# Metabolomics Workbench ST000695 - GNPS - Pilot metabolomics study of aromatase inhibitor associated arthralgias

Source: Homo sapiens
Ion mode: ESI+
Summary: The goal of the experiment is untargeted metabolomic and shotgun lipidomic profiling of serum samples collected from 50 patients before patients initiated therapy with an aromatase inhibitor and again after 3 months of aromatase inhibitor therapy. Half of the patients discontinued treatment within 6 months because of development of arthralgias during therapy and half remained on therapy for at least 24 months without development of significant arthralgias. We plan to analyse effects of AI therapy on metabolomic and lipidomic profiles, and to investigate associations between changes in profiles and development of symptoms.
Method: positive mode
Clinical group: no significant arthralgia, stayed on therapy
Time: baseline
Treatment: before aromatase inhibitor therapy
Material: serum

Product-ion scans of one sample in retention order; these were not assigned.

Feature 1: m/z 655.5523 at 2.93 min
638.307 100
582.245 35
581.237 5
526.183 7
525.175 2

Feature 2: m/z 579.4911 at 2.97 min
579.490 100
561.488 54
543.480 8
543.375 3
534.281 47
533.302 3
533.277 10
519.239 3
460.377 4
414.182 3
400.210 3
279.236 3
264.134 3
195.034 3
121.093 3
120.088 7
119.084 8
59.065 4

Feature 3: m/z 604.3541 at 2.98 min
604.362 100
602.600 8
587.359 7
587.315 11
569.396 8
563.136 4
559.294 17
546.338 13
544.370 11
531.270 79
519.410 5
441.330 9
397.199 17
324.285 42
323.276 29
263.127 5
119.085 14
74.098 21

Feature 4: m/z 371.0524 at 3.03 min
371.052 100
355.068 29
354.300 8
353.307 8
328.999 36
311.003 52
293.003 4
268.975 11
268.955 25
267.000 7
241.182 7
226.198 13
195.036 95
134.978 10
116.974 8
116.967 32
73.050 9
59.065 35

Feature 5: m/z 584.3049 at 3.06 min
582.447 3
567.484 4
539.254 100
522.267 2
483.194 15
390.062 3
372.048 3
371.229 8
253.120 4
231.078 5
219.180 3
195.034 8
175.012 6
159.096 2
159.080 18
133.092 2
107.051 2

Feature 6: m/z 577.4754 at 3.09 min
577.481 7
559.470 6
532.277 100
531.272 8
412.184 4
411.179 2
398.203 7
397.201 4
307.116 2
264.131 4
263.128 6
133.065 4
120.089 8
119.085 23

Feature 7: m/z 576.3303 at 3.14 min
576.331 35
531.272 100
411.183 5
397.197 11
307.116 4
263.126 10
133.065 5
119.086 31

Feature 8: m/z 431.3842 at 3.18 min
431.384 100
312.297 5
244.190 21
237.082 40
228.195 18
227.179 2
209.180 3
209.151 3
195.036 24
191.145 2
175.151 3
173.134 9
163.146 5
149.139 2
131.084 2
116.969 5
97.103 3
81.071 2

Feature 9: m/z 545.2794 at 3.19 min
545.279 33
485.217 3
435.198 5
435.169 100
379.108 12
361.095 3
351.182 2
321.234 8
295.224 6
265.175 3
229.002 34
201.044 3
183.043 17
165.032 4

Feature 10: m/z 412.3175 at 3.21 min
412.313 19
395.307 6
395.290 17
395.269 13
395.228 5
377.339 14
367.277 6
352.312 34
330.240 7
293.006 6
275.258 100
218.033 3
218.018 25
217.019 33
149.021 7
107.072 20
89.060 8
59.049 4

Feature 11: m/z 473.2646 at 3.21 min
473.263 100
415.179 11
279.089 21
279.076 3
220.175 4
219.176 1
195.038 22
116.967 3
59.064 19

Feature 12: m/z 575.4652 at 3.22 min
575.462 100
557.450 14
557.164 1
539.434 2
534.252 4
521.422 1
517.252 9
433.329 3
433.151 2
389.360 1
291.225 1
279.228 2
277.214 1
217.015 1
203.172 1
195.035 2
119.084 1
59.067 1

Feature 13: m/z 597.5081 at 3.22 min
580.498 6
580.377 3
579.501 5
562.487 23
561.490 3
544.485 4
319.223 2
317.266 3
299.254 3
281.247 4
219.174 100
203.144 2

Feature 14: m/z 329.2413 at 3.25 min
329.242 100
98.985 8
59.062 1

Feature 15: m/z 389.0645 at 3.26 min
389.066 9
371.052 22
329.249 3
329.235 5
195.036 100
152.988 3
134.979 4
116.967 29

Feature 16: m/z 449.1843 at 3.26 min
449.184 100
417.160 15
413.347 3
389.260 1
371.185 2
361.100 5
353.187 4
243.017 28
213.015 2
211.010 1
179.049 3
165.033 4
159.022 2
149.037 2
147.077 1
147.021 9
117.010 13
83.051 2

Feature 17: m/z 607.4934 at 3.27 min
607.485 34
547.254 6
359.243 7
341.235 36
323.226 100

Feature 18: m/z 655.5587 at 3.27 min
655.563 27
638.304 100
582.243 33
581.237 3
526.181 9
525.179 2
59.063 4

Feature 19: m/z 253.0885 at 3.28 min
253.088 8
195.036 100
134.977 4
116.968 61
59.063 35

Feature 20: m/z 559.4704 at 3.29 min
559.466 100
542.299 6
523.448 8
513.457 8
417.367 7
177.167 3
135.115 1
131.088 3
69.071 2

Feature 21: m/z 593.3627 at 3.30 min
593.359 100
576.464 8
576.354 4
575.457 9
558.457 13
540.434 6
520.279 5
475.286 11
419.236 21
363.169 26
339.257 13
339.241 7
307.116 7
307.101 4
280.243 6
277.201 7
251.048 7
195.034 5

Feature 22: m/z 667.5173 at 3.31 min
667.518 100
665.394 2
626.098 7
625.506 8
607.492 37
383.246 11
341.234 15
327.226 7
323.224 40
309.209 29

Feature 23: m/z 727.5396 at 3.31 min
685.524 5
667.511 100
607.497 19
443.267 19
401.263 2
383.251 8
341.238 5
327.221 4
323.228 11
309.211 8

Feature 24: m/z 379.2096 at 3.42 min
362.259 100
344.258 27
326.231 62
280.225 10
260.150 9
258.962 15
256.966 18
251.206 19
251.189 12
217.020 12
214.956 49
180.135 5
172.944 8
149.023 29
123.122 6
109.117 6
109.100 6
107.086 8

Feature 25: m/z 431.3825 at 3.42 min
431.382 100
414.314 3
244.251 4
244.194 15
237.082 39
228.198 15
227.157 3
226.178 7
211.166 4
198.185 8
195.036 26
193.162 3
181.162 7
179.048 3
173.137 4
163.146 8
161.035 5
116.968 7

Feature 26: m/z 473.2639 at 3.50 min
473.267 100
279.095 20
195.031 25
116.970 3
59.065 37

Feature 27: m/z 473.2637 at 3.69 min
473.266 100
390.990 5
293.003 5
279.094 22
237.080 4
195.037 34
116.970 4
59.062 20

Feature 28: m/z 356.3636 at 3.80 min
356.364 42
339.348 18
298.308 17
253.151 28
249.188 4
59.062 100

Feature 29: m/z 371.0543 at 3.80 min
311.001 33
195.034 100
161.030 9
118.986 4
59.063 42

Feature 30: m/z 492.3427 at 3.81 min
492.344 70
475.300 53
457.327 18
419.243 18
419.223 12
363.186 41
307.110 10
251.051 7
237.076 2
195.036 100
123.133 6
116.968 9
